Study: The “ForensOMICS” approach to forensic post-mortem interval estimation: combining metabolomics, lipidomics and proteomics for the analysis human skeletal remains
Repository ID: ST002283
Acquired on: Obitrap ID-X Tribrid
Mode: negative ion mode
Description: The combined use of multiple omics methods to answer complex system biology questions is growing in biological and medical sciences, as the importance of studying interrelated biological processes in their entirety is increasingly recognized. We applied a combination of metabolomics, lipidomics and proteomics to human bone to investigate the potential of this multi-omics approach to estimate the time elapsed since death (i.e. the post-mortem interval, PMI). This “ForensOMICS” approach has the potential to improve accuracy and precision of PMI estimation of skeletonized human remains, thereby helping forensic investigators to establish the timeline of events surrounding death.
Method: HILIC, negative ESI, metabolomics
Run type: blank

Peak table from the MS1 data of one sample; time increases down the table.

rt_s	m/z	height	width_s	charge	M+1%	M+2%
558	356.940	4.7e4	9	-	-	-
558	492.915	2.4e4	10	-	-	-
558	304.115	1.6e4	3	-	-	-
558	449.121	1.3e4	22	-	-	-
558	536.906	1.0e4	8	-	-	-
558	371.045	5.4e4	6	1	13	10
558	514.325	2.9e4	6	1	28	-
558	347.083	1.0e4	3	-	-	-
558	643.865	9.9e3	7	-	-	-
558	466.890	1.4e4	13	-	-	-
558	276.992	9.4e3	21	-	-	-
558	123.009	8.7e3	16	-	-	-
558	441.918	8.5e3	7	-	-	-
559	512.895	1.5e4	7	-	-	-
559	321.048	9.6e3	8	-	-	-
559	594.844	8.5e3	6	-	-	-
559	147.963	8.6e3	7	-	-	-
559	293.028	9.3e3	3	-	-	-
560	444.908	2.6e4	15	-	-	-
560	398.025	1.1e4	3	-	-	-
560	215.129	1.0e4	10	-	-	-
560	114.936	7.5e3	2	-	-	-
560	247.960	1.3e4	7	-	-	-
560	148.970	1.3e4	13	-	-	-
560	242.052	8.9e3	9	-	-	-
561	133.924	7.2e3	7	-	-	-
561	526.856	1.3e4	7	-	-	-
561	356.978	1.2e4	10	-	-	-
562	260.916	7.4e3	19	-	-	-
562	328.998	4.0e4	14	-	-	-
562	398.902	9.9e3	11	-	-	-
563	376.920	3.5e4	50	1	15	-
563	251.020	2.6e4	17	-	-	-
563	330.915	8.5e3	9	-	-	-
563	264.982	1.4e4	6	-	-	-
563	123.902	4.1e4	24	-	-	-
563	504.875	2.0e4	22	-	-	-
563	112.981	1.2e4	8	-	-	-
563	535.001	8.0e3	5	-	-	-
564	112.999	1.4e4	10	-	-	-
564	119.947	9.8e3	27	-	-	-
564	122.025	4.1e4	63	-	-	-
564	124.040	3.2e4	18	-	-	-
564	127.015	2.8e4	168	-	-	-
564	173.409	1.0e4	4	-	-	-
564	350.928	7.5e3	12	-	-	-
565	582.852	8.0e3	19	-	-	-
565	390.881	9.0e3	20	-	-	-
566	100.934	3.6e4	17	-	-	-
566	145.924	9.8e3	50	-	-	-
567	286.951	4.7e4	23	-	-	-
567	364.928	1.0e4	17	-	-	-
567	300.912	3.3e4	74	-	-	-
568	400.956	8.8e3	9	-	-	-
568	536.846	7.3e3	13	-	-	-
568	116.921	1.5e4	49	-	-	-
568	458.869	1.3e4	22	-	-	-
568	137.001	8.1e3	9	-	-	-
569	296.941	2.2e4	51	-	-	-
569	370.869	1.4e4	30	-	-	-
569	124.040	3.6e4	8	-	-	-
570	201.113	1.5e4	11	-	-	-
570	294.179	7.2e3	19	-	-	-
570	112.981	1.1e4	5	-	-	-
570	286.912	2.4e4	41	-	-	-
571	118.993	6.7e4	2	-	-	-
571	146.983	9.4e3	17	-	-	-
571	420.946	7.8e3	11	-	-	-
572	292.987	5.8e4	20	1	9	-
572	360.974	3.6e4	18	-	-	-
572	160.936	7.9e3	40	-	-	-
572	309.977	9.4e3	11	-	-	-
572	235.045	9.2e3	22	-	-	-
573	377.964	9.3e3	7	-	-	-
573	200.986	5.0e4	4	-	-	-
573	305.036	2.2e4	13	-	-	-
573	186.046	1.5e4	9	-	-	-
573	288.909	1.3e4	33	-	-	-
573	314.968	9.6e3	25	-	-	-
573	133.051	7.5e3	37	-	-	-
573	171.947	6.1e4	20	1	7	-
573	221.012	4.4e4	13	-	-	-
574	171.066	6.2e4	10	1	9	-
574	243.968	6.1e4	12	-	-	-
574	187.042	5.4e4	13	-	-	-
574	201.038	3.4e4	12	-	-	-
574	188.950	3.0e4	19	-	-	-
574	340.967	1.5e4	14	-	-	-
574	121.030	2.6e4	16	-	-	-
574	269.025	1.1e4	12	-	-	-
574	201.990	7.8e3	3	-	-	-
574	129.019	1.2e4	28	-	-	-
574	148.991	9.8e3	8	-	-	-
574	158.015	8.8e3	17	-	-	-
574	488.934	7.2e3	10	-	-	-
575	224.999	4.5e4	17	-	-	-
575	337.013	1.0e4	11	-	-	-
575	167.002	7.6e3	13	-	-	-
576	215.937	9.8e3	19	-	-	-
576	354.938	1.5e4	29	-	-	-
576	391.908	1.2e4	23	-	-	-
577	118.993	5.9e4	1	-	-	-
577	263.989	7.9e3	12	-	-	-
577	428.961	1.6e4	17	-	-	-
577	382.956	8.6e3	19	-	-	-
577	246.981	9.2e3	8	-	-	-
578	118.993	6.8e4	3	-	-	-
578	123.902	4.0e4	4	-	-	-
578	173.407	1.2e4	13	-	-	-
579	405.000	8.1e3	9	-	-	-
579	227.059	2.3e4	17	-	-	-
579	328.958	1.1e4	33	-	-	-
580	112.988	2.2e4	5	-	-	-
580	201.990	7.5e3	5	-	-	-
581	200.986	4.5e4	6	-	-	-
581	112.981	1.0e4	3	-	-	-
581	168.981	9.6e3	13	-	-	-
581	118.993	6.2e4	2	-	-	-
581	140.986	4.4e4	12	-	-	-
581	514.865	9.7e3	18	-	-	-
581	260.969	1.9e4	12	-	-	-
581	218.992	1.3e4	15	-	-	-
582	112.990	1.5e4	4	-	-	-
582	170.991	8.5e3	8	-	-	-
582	436.887	3.7e4	47	-	-	-
583	140.986	3.8e4	2	-	-	-
583	256.961	2.6e4	64	-	-	-
584	112.981	9.1e3	5	-	-	-
584	277.067	8.7e3	9	-	-	-
584	113.926	7.6e3	8	-	-	-
584	468.859	7.6e3	20	-	-	-
585	140.986	4.7e4	2	-	-	-
585	124.040	5.0e4	18	-	-	-
585	181.014	8.5e3	19	-	-	-
585	145.051	1.8e4	31	-	-	-
586	132.924	3.5e4	33	-	-	-
586	490.900	1.3e4	1	-	-	-
586	378.889	1.1e4	38	-	-	-
586	233.924	1.1e4	43	-	-	-
586	209.080	1.0e4	9	-	-	-
586	555.007	9.4e3	21	-	-	-
586	310.902	3.6e4	58	-	-	-
586	324.948	1.6e4	50	-	-	-
586	341.102	1.4e4	33	-	-	-
586	420.846	9.4e3	22	-	-	-
587	140.986	4.8e4	3	-	-	-
587	173.409	1.1e4	5	-	-	-
588	292.891	1.1e4	46	-	-	-
588	232.925	6.0e4	63	-	-	-
589	373.930	8.8e3	26	-	-	-
589	320.977	8.5e3	6	-	-	-
589	369.899	7.3e3	34	-	-	-
591	334.938	1.8e4	55	-	-	-
591	478.934	8.4e3	27	-	-	-
591	311.902	8.2e3	22	-	-	-
591	122.025	3.4e4	33	-	-	-
591	173.408	1.1e4	6	-	-	-
591	142.996	9.4e3	20	-	-	-
592	437.887	7.7e3	16	-	-	-
592	140.986	6.1e4	4	-	-	-
593	100.934	2.9e4	27	-	-	-
593	332.969	1.0e4	27	-	-	-
593	112.981	8.9e3	3	-	-	-
593	308.933	2.8e4	59	-	-	-
593	242.070	1.7e4	8	-	-	-
593	200.953	1.4e4	18	-	-	-
595	400.871	7.3e3	20	-	-	-
595	446.877	1.6e4	48	-	-	-
595	402.926	1.1e4	10	-	-	-
596	132.924	3.2e4	28	-	-	-
596	209.934	7.9e3	24	-	-	-
596	422.912	1.7e4	29	-	-	-
597	130.992	8.0e3	14	-	-	-
598	360.879	1.5e4	47	-	-	-
598	368.899	3.4e4	59	-	-	-
598	142.982	4.2e4	8	-	-	-
598	367.106	7.4e3	28	-	-	-
598	278.930	3.3e4	103	-	-	-
598	392.936	1.4e4	33	-	-	-
598	239.059	7.4e3	11	-	-	-
599	195.064	1.1e4	7	-	-	-
599	263.051	8.8e3	6	-	-	-
600	144.977	2.0e4	3	-	-	-
600	264.982	1.0e4	39	-	-	-
601	212.835	9.9e3	31	-	-	-
601	470.913	9.7e3	18	-	-	-
601	170.046	7.5e3	6	-	-	-
602	118.993	5.5e4	3	-	-	-
602	121.030	3.1e4	40	-	-	-
603	112.988	1.9e4	4	-	-	-
604	388.990	7.7e3	5	-	-	-
604	233.007	7.8e3	5	-	-	-
605	305.943	1.0e4	40	-	-	-
605	116.934	8.7e3	4	-	-	-
605	325.071	8.7e3	20	-	-	-
606	118.993	5.4e4	31	-	-	-
606	199.043	1.4e4	4	-	-	-
606	187.025	9.0e3	9	-	-	-
606	366.122	8.4e3	21	-	-	-
606	214.833	1.3e4	15	-	-	-
606	146.908	1.0e4	28	-	-	-
606	558.871	8.5e3	7	-	-	-
606	508.986	7.2e3	49	-	-	-
606	201.077	1.1e4	9	-	-	-
606	356.908	9.7e3	16	-	-	-
607	136.892	7.5e3	24	-	-	-
607	522.942	7.9e3	26	-	-	-
607	300.262	7.4e3	42	-	-	-
608	119.035	2.7e4	73	-	-	-
608	346.916	1.0e4	11	-	-	-
609	187.061	1.2e4	17	-	-	-
609	328.089	7.9e3	49	-	-	-
609	210.969	1.3e4	18	-	-	-
609	259.663	1.1e4	9	-	-	-
610	144.924	5.9e4	8	-	-	-
610	123.902	4.6e4	38	-	-	-
610	298.060	3.3e4	115	-	-	-
611	327.086	5.2e4	111	-	-	-
611	159.066	4.3e4	11	1	11	-
611	331.126	9.8e3	2	-	-	-
611	377.086	2.9e4	4	-	-	-
611	591.077	1.8e4	4	-	-	-
611	379.083	8.9e3	5	-	-	-
611	545.071	8.8e3	5	-	-	-
612	523.089	4.3e4	4	1	18	-
612	477.084	8.9e3	5	-	-	-
612	388.118	5.7e4	5	1	28	-
612	341.109	4.6e4	4	-	-	-
612	472.093	1.2e4	6	-	-	-
613	328.070	2.3e4	103	-	-	-
614	330.086	7.6e3	14	-	-	-
615	294.179	7.4e3	24	-	-	-
615	115.921	6.3e4	3	-	-	-
616	220.960	1.8e4	81	-	-	-
616	173.046	1.7e4	18	-	-	-
616	144.923	4.2e4	10	-	-	-
616	263.981	1.0e4	13	-	-	-
616	197.902	8.2e3	19	-	-	-
616	112.989	1.6e4	6	-	-	-
616	292.938	9.7e3	15	-	-	-
616	255.071	8.9e3	28	-	-	-
616	128.960	7.5e3	73	-	-	-
617	152.986	3.2e4	8	-	-	-
617	143.981	8.2e3	13	-	-	-
618	240.945	2.4e4	63	-	-	-
618	212.965	2.1e4	19	-	-	-
618	144.975	1.5e4	14	-	-	-
618	246.955	1.3e4	20	-	-	-
618	279.996	3.7e4	26	-	-	-
618	241.941	3.4e4	13	-	-	-
618	352.856	2.9e4	12	-	-	-
618	276.875	2.1e4	15	-	-	-
618	303.903	1.8e4	10	-	-	-
618	393.904	1.3e4	4	-	-	-
618	190.980	9.0e3	8	-	-	-
618	360.969	1.7e4	11	-	-	-
618	321.914	1.3e4	13	-	-	-
618	290.978	7.9e3	24	-	-	-
619	211.025	9.1e3	13	-	-	-
619	244.996	8.5e3	3	-	-	-
619	282.921	1.5e4	12	-	-	-
619	201.949	9.1e3	11	-	-	-
620	173.409	1.1e4	9	-	-	-
620	379.885	9.3e3	13	-	-	-
620	377.889	8.3e3	12	-	-	-
620	122.970	8.2e3	12	-	-	-
620	370.915	7.8e3	12	-	-	-
620	161.968	2.0e4	16	-	-	-
620	118.924	1.9e4	22	-	-	-
620	111.007	7.9e3	13	-	-	-
621	202.946	2.4e4	16	-	-	-
621	320.917	1.7e4	6	-	-	-
621	260.952	1.3e4	9	-	-	-
621	354.852	1.1e4	11	-	-	-
621	339.963	1.0e4	13	-	-	-
621	397.895	9.0e3	8	-	-	-
621	141.019	8.3e3	26	-	-	-
621	279.929	7.6e3	33	-	-	-
621	381.881	7.4e3	8	-	-	-
621	299.912	5.9e4	11	-	-	-
621	196.902	4.0e4	19	-	-	-
621	178.945	2.9e4	13	-	-	-
621	318.922	2.7e4	11	-	-	-
621	238.912	1.6e4	10	-	-	-
621	198.897	1.5e4	16	-	-	-
621	395.900	1.0e4	8	-	-	-
621	203.092	9.7e3	10	-	-	-
621	290.903	8.9e3	13	-	-	-
621	141.983	8.8e3	15	-	-	-
621	533.917	8.3e3	13	-	-	-
621	280.926	1.9e4	16	-	-	-
621	188.984	1.2e4	15	-	-	-
621	469.965	8.8e3	12	-	-	-
621	145.977	8.6e3	22	-	-	-
621	198.990	1.8e4	24	-	-	-
621	185.026	1.3e4	18	-	-	-
621	138.988	9.3e3	35	-	-	-
622	463.934	3.8e4	15	-	-	-
622	236.916	1.5e4	11	-	-	-
622	234.921	1.3e4	22	-	-	-
622	242.001	9.9e3	10	-	-	-
622	244.995	9.3e3	22	-	-	-
622	258.957	8.7e3	21	-	-	-
622	212.926	7.8e3	10	-	-	-
622	242.941	7.4e3	15	-	-	-
622	395.946	5.9e4	15	1	15	43
622	142.979	2.7e4	18	-	-	-
622	531.921	1.9e4	10	-	-	-
622	235.020	1.4e4	7	-	-	-
622	303.007	1.1e4	6	-	-	-
622	275.879	1.0e4	16	-	-	-
622	268.937	1.0e4	18	-	-	-
622	213.038	9.1e3	3	-	-	-
623	115.921	6.3e4	8	-	-	-
623	353.856	1.0e4	5	-	-	-
623	435.950	9.6e3	12	-	-	-
623	325.944	8.9e3	10	-	-	-
623	331.951	8.1e3	10	-	-	-
623	237.950	5.5e4	16	-	-	-
623	176.949	4.0e4	17	-	-	-
623	281.992	4.0e4	13	-	-	-
623	315.927	2.6e4	17	-	-	-
623	361.965	2.5e4	13	-	-	-
623	341.959	1.6e4	10	-	-	-
623	465.929	1.4e4	13	-	-	-
623	200.950	1.4e4	10	-	-	-
623	323.948	1.2e4	10	-	-	-
623	220.956	1.1e4	7	-	-	-
623	290.942	1.1e4	18	-	-	-
623	370.995	8.4e3	8	-	-	-
623	344.948	7.5e3	10	-	-	-
623	200.986	1.4e4	18	-	-	-
623	599.909	1.2e4	13	-	-	-
623	241.001	7.8e3	15	-	-	-
623	244.960	1.1e4	79	-	-	-
624	112.990	1.5e4	3	-	-	-
624	402.016	1.3e4	10	-	-	-
624	115.004	8.7e3	6	-	-	-
624	174.954	3.8e4	33	-	-	-
624	274.879	3.7e4	16	-	-	-
624	357.974	2.3e4	14	-	-	-
624	316.926	1.2e4	16	-	-	-
624	159.972	1.1e4	26	-	-	-
624	180.941	1.0e4	10	-	-	-
624	167.033	9.1e3	8	-	-	-
624	312.898	1.1e4	8	-	-	-
624	343.954	9.7e3	15	-	-	-
624	342.086	7.2e3	13	-	-	-
625	260.974	2.9e4	13	-	-	-
625	238.949	1.2e4	10	-	-	-
625	265.038	8.8e3	5	-	-	-
625	354.086	2.9e4	107	-	-	-
625	358.081	7.9e3	23	-	-	-
625	384.097	1.5e4	3	-	-	-
625	111.009	1.1e4	3	-	-	-
626	341.102	1.4e4	35	-	-	-
626	124.040	6.4e4	36	-	-	-
626	131.035	3.7e4	5	-	-	-
626	253.055	1.1e4	33	-	-	-
627	117.019	5.2e4	3	-	-	-
627	173.009	1.1e4	6	-	-	-
627	189.077	1.2e4	34	-	-	-
628	426.126	1.2e4	87	-	-	-
629	504.875	8.0e3	21	-	-	-
629	188.056	1.1e4	8	-	-	-
630	436.943	8.5e3	11	-	-	-
631	330.086	7.8e3	52	-	-	-
631	200.965	1.1e4	4	-	-	-
631	368.955	7.8e3	7	-	-	-
632	175.061	1.0e4	13	-	-	-
633	122.025	3.5e4	21	-	-	-
633	244.996	8.6e3	19	-	-	-
634	328.958	8.8e3	3	-	-	-
634	144.978	5.4e4	9	-	-	-
635	133.014	1.8e4	8	-	-	-
635	138.971	1.6e4	8	-	-	-
635	285.065	7.2e3	42	-	-	-
636	112.990	1.3e4	7	-	-	-
636	472.873	9.5e3	26	-	-	-
636	175.044	7.7e3	9	-	-	-
637	206.989	9.3e3	3	-	-	-
639	302.055	2.6e4	89	-	-	-
639	449.121	8.1e3	10	-	-	-
639	141.986	7.7e3	6	-	-	-
639	115.921	4.6e4	35	-	-	-
639	181.072	8.3e3	28	-	-	-
640	452.923	8.9e3	17	-	-	-
640	119.035	2.7e4	8	-	-	-
640	326.908	9.8e3	19	-	-	-
640	356.978	8.4e3	12	-	-	-
641	123.902	4.0e4	41	-	-	-
641	324.112	8.8e3	13	-	-	-
641	535.001	7.8e3	3	-	-	-
641	354.925	2.4e4	47	-	-	-
641	160.025	1.9e4	10	-	-	-
642	242.176	7.2e3	22	-	-	-
642	118.993	5.0e4	37	-	-	-
643	310.141	8.0e3	11	-	-	-
644	377.273	9.1e3	12	-	-	-
644	540.991	8.8e3	7	-	-	-
